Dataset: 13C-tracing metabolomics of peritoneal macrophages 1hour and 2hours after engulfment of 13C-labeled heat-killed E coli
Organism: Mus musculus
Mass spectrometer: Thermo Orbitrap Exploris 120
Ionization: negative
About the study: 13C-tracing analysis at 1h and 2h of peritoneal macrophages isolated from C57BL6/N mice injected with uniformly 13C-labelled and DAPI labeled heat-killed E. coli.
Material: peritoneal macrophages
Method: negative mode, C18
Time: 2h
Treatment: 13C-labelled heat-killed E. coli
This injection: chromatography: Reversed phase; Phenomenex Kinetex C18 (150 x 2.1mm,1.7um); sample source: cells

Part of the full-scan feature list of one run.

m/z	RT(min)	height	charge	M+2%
393.312	2.71	1.3e5	-	-
593.259	2.71	7.9e4	-	-
173.046	2.72	1.7e5	-	-
178.067	2.72	1.5e5	-	-
681.552	2.72	1.5e5	-	-
739.513	2.72	1.0e5	-	-
737.518	2.72	1.3e5	-	-
448.187	2.72	1.2e5	-	-
91.816	2.72	1.1e5	-	-
91.317	2.73	3.1e5	-	-
736.529	2.73	1.6e5	-	-
857.676	2.73	1.4e5	-	-
837.548	2.73	1.4e5	-	-
629.368	2.73	1.4e5	-	-
661.377	2.73	1.3e5	-	-
587.323	2.73	1.1e5	-	-
480.310	2.73	5.5e5	-	-
740.522	2.73	4.4e5	-	-
822.580	2.73	3.0e5	1	49
389.331	2.73	2.0e5	-	-
850.647	2.73	1.7e5	-	-
185.075	2.73	1.6e5	-	-
712.989	2.73	1.6e5	2	-
344.170	2.73	1.4e5	-	-
617.482	2.73	1.4e5	-	-
790.517	2.73	1.3e5	-	-
821.566	2.73	1.3e5	-	-
343.177	2.73	1.2e5	-	-
291.067	2.73	1.0e5	-	-
846.578	2.73	8.3e4	-	-
177.913	2.73	5.0e5	-	-
201.957	2.73	4.4e5	-	-
377.086	2.73	2.2e5	-	-
127.341	2.73	1.5e5	-	-
483.328	2.74	2.5e5	1	-
499.251	2.74	2.3e5	-	-
305.216	2.74	1.1e5	-	-
667.315	2.74	1.0e5	-	-
75.009	2.74	1.0e5	-	-
602.358	2.74	8.7e4	-	-
527.199	2.74	8.2e4	-	-
313.165	2.74	1.2e5	-	-
575.248	2.74	1.1e5	-	-
121.016	2.74	1.0e5	-	-
609.528	2.75	4.4e5	-	-
481.313	2.75	1.6e5	-	-
375.278	2.75	1.3e5	-	-
816.576	2.75	1.1e5	-	-
429.244	2.75	1.0e5	-	-
585.360	2.76	4.8e5	-	-
750.545	2.76	4.3e5	-	-
666.319	2.76	1.5e5	-	-
698.471	2.76	1.3e5	-	-
791.520	2.76	1.2e5	-	-
174.887	2.76	1.2e5	-	-
128.035	2.76	1.1e5	-	-
341.044	2.76	1.0e5	-	-
773.634	2.76	8.0e4	-	-
595.455	2.76	7.8e4	-	-
91.317	2.76	3.5e5	-	-
794.547	2.76	2.8e5	-	-
715.511	2.76	2.4e5	-	-
871.691	2.76	2.0e5	1	-
612.386	2.76	1.6e5	-	-
329.249	2.76	1.5e5	-	-
298.156	2.76	1.4e5	-	-
411.234	2.76	1.4e5	-	-
127.341	2.76	1.4e5	-	-
91.816	2.76	1.3e5	-	-
796.545	2.76	1.3e5	-	-
547.235	2.76	1.2e5	-	-
379.082	2.76	1.1e5	-	-
660.381	2.76	1.1e5	-	-
661.376	2.76	1.0e5	-	-
466.310	2.76	9.8e4	-	-
559.307	2.76	6.9e4	-	-
389.326	2.77	4.1e5	-	-
669.298	2.77	3.1e5	-	-
823.441	2.77	3.0e5	1	-
509.385	2.77	2.8e5	-	-
571.513	2.77	2.8e5	-	-
847.570	2.77	2.0e5	-	-
573.322	2.77	1.4e5	-	-
396.296	2.77	1.2e5	-	-
284.268	2.77	1.2e5	-	-
623.216	2.77	1.1e5	-	-
393.278	2.77	9.8e4	-	-
168.989	2.77	8.9e4	-	-
769.623	2.77	1.6e5	-	-
587.323	2.77	1.1e5	-	-
147.959	2.77	1.1e5	-	-
430.215	2.77	9.6e4	-	-
701.539	2.77	8.2e4	-	-
173.046	2.77	8.0e4	-	-
315.254	2.78	1.5e5	-	-
72.993	2.78	1.5e5	-	-
140.986	2.78	1.1e5	-	-
842.547	2.78	1.1e5	-	-
741.527	2.78	2.1e5	-	-
571.111	2.78	1.9e5	-	-
97.328	2.78	1.6e5	-	-
112.999	2.78	1.2e5	-	-
791.543	2.78	1.1e5	-	-
83.025	2.78	9.9e4	-	-
207.106	2.78	8.1e4	-	-
798.558	2.78	7.9e4	-	-
481.115	2.78	7.9e4	-	-
123.902	2.79	3.7e5	-	-
391.262	2.79	3.5e5	-	-
725.522	2.79	1.6e5	-	-
149.995	2.79	1.3e5	-	-
737.517	2.79	9.8e4	-	-
287.994	2.79	7.9e4	-	-
121.016	2.79	1.1e5	-	-
127.341	2.80	1.4e5	-	-
341.044	2.80	1.1e5	-	-
134.897	2.80	3.4e5	-	-
351.231	2.80	1.6e5	-	-
135.042	2.80	1.6e5	-	-
389.337	2.80	1.1e5	-	-
167.837	2.81	2.1e5	-	-
389.331	2.81	1.5e5	-	-
214.859	2.81	9.4e4	-	-
723.496	2.81	8.3e4	-	-
571.513	2.81	3.9e5	1	-
169.834	2.81	1.7e5	-	-
97.328	2.81	1.5e5	-	-
91.816	2.81	1.3e5	-	-
291.067	2.81	1.2e5	-	-
353.200	2.81	1.1e5	-	-
366.252	2.81	1.1e5	-	-
814.560	2.81	1.0e5	-	-
539.326	2.81	9.2e4	-	-
102.957	2.81	8.2e4	-	-
780.472	2.82	2.4e5	-	-
509.342	2.82	2.3e5	-	-
523.341	2.82	1.5e5	-	-
136.863	2.82	7.5e4	-	-
248.973	2.82	1.7e5	-	-
117.933	2.82	1.6e5	-	-
65.014	2.82	1.3e5	-	-
761.516	2.82	1.1e5	-	-
256.236	2.82	1.1e5	-	-
202.082	2.82	9.9e4	-	-
448.187	2.82	1.0e5	-	-
367.246	2.83	3.5e5	-	-
545.238	2.83	2.0e5	-	-
685.463	2.83	1.4e5	-	-
738.507	2.83	1.2e5	-	-
511.334	2.83	9.8e4	-	-
411.288	2.83	9.3e4	-	-
681.543	2.83	8.6e4	-	-
305.249	2.83	2.9e5	-	-
712.487	2.83	1.3e5	-	-
575.249	2.83	1.3e5	-	-
536.406	2.83	9.4e4	-	-
530.301	2.83	6.3e4	-	-
366.222	2.84	1.3e5	-	-
574.478	2.84	1.0e5	-	-
792.533	2.84	8.7e4	-	-
824.577	2.84	1.2e5	-	-
395.293	2.85	4.0e5	1	-
795.550	2.85	1.8e5	-	-
127.841	2.85	6.9e4	-	-
822.438	2.85	5.1e5	-	-
509.386	2.85	2.9e5	-	-
587.356	2.85	2.3e5	-	-
479.118	2.85	2.2e5	-	-
681.552	2.85	1.9e5	-	-
617.482	2.85	1.8e5	-	-
847.571	2.85	1.8e5	-	-
278.055	2.85	1.7e5	-	-
97.328	2.85	1.5e5	-	-
127.341	2.85	1.5e5	-	-
641.591	2.85	1.4e5	-	-
842.547	2.85	1.3e5	-	-
768.530	2.85	1.2e5	-	-
349.073	2.85	9.0e4	-	-
134.898	2.85	8.9e4	-	-
75.009	2.85	8.3e4	-	-
313.165	2.85	8.3e4	-	-
486.274	2.86	5.1e5	-	-
311.296	2.86	4.3e5	-	-
488.270	2.86	2.6e5	-	-
629.368	2.86	1.7e5	-	-
793.558	2.86	1.6e5	-	-
160.038	2.86	1.5e5	-	-
80.391	2.86	1.4e5	-	-
516.956	2.86	1.3e5	-	-
797.555	2.86	1.2e5	-	-
144.041	2.86	9.7e4	-	-
682.591	2.86	9.3e4	-	-
754.575	2.86	9.2e4	-	-
277.058	2.86	8.5e4	-	-
816.575	2.86	8.1e4	-	-
65.482	2.86	7.9e4	-	-
115.004	2.86	7.7e4	-	-
80.280	2.86	3.4e5	-	-
447.245	2.86	1.4e5	-	-
698.471	2.86	1.4e5	-	-
796.544	2.86	1.2e5	-	-
268.059	2.86	1.0e5	-	-
845.632	2.86	1.0e5	-	-
649.519	2.86	9.6e4	-	-
782.469	2.86	8.1e4	-	-
88.004	2.87	1.4e5	-	-
149.995	2.87	1.3e5	-	-
423.145	2.87	1.6e5	-	-
737.517	2.87	1.4e5	-	-
312.299	2.87	1.4e5	-	-
112.999	2.87	1.2e5	-	-
147.019	2.87	1.1e5	-	-
551.363	2.87	1.1e5	-	-
267.233	2.87	7.8e4	-	-
698.513	2.87	4.2e5	-	-
367.245	2.87	3.8e5	-	-
420.153	2.87	2.6e5	-	-
686.972	2.87	1.6e5	-	-
821.566	2.87	1.4e5	-	-
850.647	2.87	1.2e5	-	-
91.816	2.87	1.2e5	-	-
158.941	2.87	1.1e5	-	-
866.465	2.87	8.9e4	-	-
581.402	2.87	8.5e4	-	-
464.315	2.88	1.8e5	-	-
422.151	2.88	1.5e5	-	-
539.390	2.88	1.4e5	-	-
278.188	2.88	1.2e5	-	-
187.098	2.88	1.2e5	-	-
791.543	2.88	1.1e5	-	-
174.887	2.88	1.1e5	-	-
101.024	2.88	9.4e4	-	-
756.592	2.88	7.8e4	-	-
91.567	2.88	7.3e4	-	-
345.174	2.88	7.1e4	-	-
482.334	2.88	2.2e5	-	-
712.989	2.88	1.0e5	-	-
780.569	2.88	9.4e4	-	-
650.305	2.88	6.6e4	-	-
822.650	2.89	1.5e5	-	-
147.959	2.89	1.4e5	-	-
521.387	2.89	1.4e5	-	-
168.989	2.89	9.3e4	-	-
411.234	2.89	8.0e4	-	-
701.539	2.89	7.7e4	-	-
160.943	2.89	7.1e4	-	-
792.555	2.89	3.2e5	-	-
821.628	2.89	1.3e5	-	-
781.475	2.89	1.2e5	-	-
173.046	2.89	9.9e4	-	-
202.082	2.89	9.4e4	-	-
824.443	2.89	9.1e4	-	-
573.323	2.90	1.4e5	-	-
255.088	2.90	1.1e5	-	-
762.585	2.90	8.5e4	-	-
430.215	2.90	5.9e4	-	-
673.965	2.90	1.8e5	-	-
353.200	2.90	9.8e4	-	-
509.330	2.91	1.5e5	-	-
661.376	2.91	1.2e5	-	-
91.816	2.91	1.2e5	-	-
291.067	2.91	1.0e5	-	-
580.360	2.91	8.7e4	-	-
99.926	2.91	4.5e5	-	-
823.582	2.91	1.7e5	-	-
763.572	2.91	1.5e5	-	-
396.296	2.91	1.1e5	-	-
587.323	2.91	9.9e4	-	-
871.691	2.91	8.2e4	-	-
160.937	2.91	2.3e5	-	-
240.077	2.92	1.0e5	-	-
281.129	2.92	9.5e4	-	-
284.290	2.92	9.0e4	-	-
166.994	2.92	8.7e4	-	-
94.981	2.92	1.4e5	-	-
126.905	2.92	9.4e4	-	-
762.508	2.93	1.5e5	-	-
267.233	2.93	1.4e5	-	-
127.341	2.93	1.4e5	-	-
623.215	2.93	1.1e5	-	-
366.250	2.93	8.2e4	-	-
127.897	2.93	7.9e4	-	-
169.834	2.93	1.8e5	-	-
365.293	2.93	1.4e5	-	-
368.246	2.93	1.2e5	-	-
185.075	2.93	1.1e5	-	-
830.584	2.93	9.6e4	-	-
575.248	2.93	8.6e4	-	-
331.284	2.93	8.4e4	-	-
754.575	2.94	1.2e5	-	-
178.913	2.94	1.1e5	-	-
736.529	2.94	1.0e5	-	-
249.078	2.94	1.0e5	-	-
776.557	2.94	9.9e4	-	-
797.555	2.94	9.6e4	-	-
160.943	2.94	9.2e4	-	-
509.396	2.94	1.1e5	-	-
97.328	2.94	1.1e5	-	-
277.058	2.94	8.1e4	-	-
381.241	2.94	8.1e4	-	-
413.231	2.94	6.9e4	-	-
699.517	2.95	2.0e5	-	-
513.303	2.95	1.1e5	-	-
365.231	2.95	1.1e5	-	-
82.972	2.95	9.8e4	-	-
824.443	2.95	9.8e4	-	-
827.564	2.95	9.2e4	-	-
631.365	2.95	8.8e4	-	-
411.170	2.95	7.6e4	-	-
774.541	2.95	3.3e5	-	-
91.317	2.95	2.8e5	-	-
481.115	2.95	1.3e5	-	-
519.258	2.95	9.2e4	-	-
281.129	2.95	8.2e4	-	-
284.268	2.95	8.1e4	-	-
75.009	2.95	8.0e4	-	-
538.378	2.95	7.2e4	-	-
527.254	2.95	6.6e4	-	-
509.386	2.96	2.8e5	-	-
841.579	2.96	1.7e5	-	-
96.922	2.96	1.2e5	-	-
581.401	2.96	1.2e5	-	-
180.034	2.96	1.2e5	-	-
780.568	2.96	9.4e4	-	-
112.015	2.96	9.0e4	-	-
158.942	2.96	8.8e4	-	-
411.288	2.96	1.3e5	-	-
747.566	2.96	1.3e5	-	-
914.584	2.96	8.7e4	-	-
103.040	2.96	8.6e4	-	-
393.278	2.96	8.1e4	-	-
299.045	2.96	9.4e4	-	-
711.479	2.96	8.9e4	-	-
734.436	2.96	8.1e4	-	-
96.020	2.97	5.5e4	-	-
367.247	2.97	3.0e5	-	-
761.516	2.97	9.2e4	-	-
115.004	2.97	6.4e4	-	-
338.237	2.97	5.6e4	-	-
160.937	2.98	1.8e5	-	-
547.422	2.98	1.0e5	-	-
242.176	2.98	7.3e4	-	-
91.816	2.98	1.1e5	-	-
448.187	2.98	1.0e5	-	-
395.239	2.98	1.0e5	-	-
97.328	2.98	9.7e4	-	-
597.368	2.98	9.4e4	-	-
820.499	2.98	9.2e4	-	-
509.386	2.99	3.4e5	-	-
146.997	2.99	2.5e5	-	-
516.956	2.99	1.1e5	-	-
158.912	2.99	1.6e5	-	-
611.329	2.99	1.0e5	-	-
617.482	2.99	1.0e5	-	-
445.256	2.99	8.4e4	-	-
824.578	2.99	6.6e4	-	-
91.317	3.00	2.8e5	-	-
127.341	3.00	1.4e5	-	-
82.972	3.00	9.8e4	-	-
489.265	3.00	9.4e4	-	-
798.558	3.00	7.9e4	-	-
874.489	3.00	7.4e4	-	-
559.308	3.00	5.6e4	-	-
341.044	3.00	1.2e5	-	-
821.567	3.00	1.1e5	-	-
844.608	3.00	9.8e4	-	-
116.935	3.00	9.7e4	-	-
202.082	3.00	9.7e4	-	-
790.517	3.00	7.0e4	-	-
410.294	3.00	6.1e4	-	-
367.250	3.00	2.2e5	-	-
160.868	3.00	1.4e5	-	-
580.360	3.00	1.1e5	-	-
840.532	3.00	1.0e5	-	-
240.077	3.00	8.0e4	-	-
65.482	3.00	6.2e4	-	-
249.078	3.00	5.5e4	-	-
775.550	3.01	3.7e5	1	-
125.900	3.01	1.6e5	-	-
168.989	3.01	8.3e4	-	-
525.357	3.01	1.1e5	-	-
789.592	3.02	1.5e5	-	-
127.341	3.02	1.4e5	-	-
418.344	3.02	1.2e5	-	-
91.816	3.02	1.1e5	-	-
792.533	3.02	1.1e5	-	-
587.323	3.02	9.3e4	-	-
187.098	3.02	7.4e4	-	-
511.473	3.02	4.2e5	1	-
138.890	3.02	3.3e5	-	-
65.059	3.02	3.0e5	-	-
495.318	3.02	2.2e5	-	-
313.192	3.02	1.9e5	-	-
301.239	3.02	1.7e5	-	-
681.543	3.02	1.4e5	-	-
374.132	3.03	1.7e5	-	-
801.565	3.03	1.5e5	-	-
430.216	3.03	9.4e4	-	-
365.233	3.03	8.4e4	-	-
291.210	3.03	5.6e5	-	-
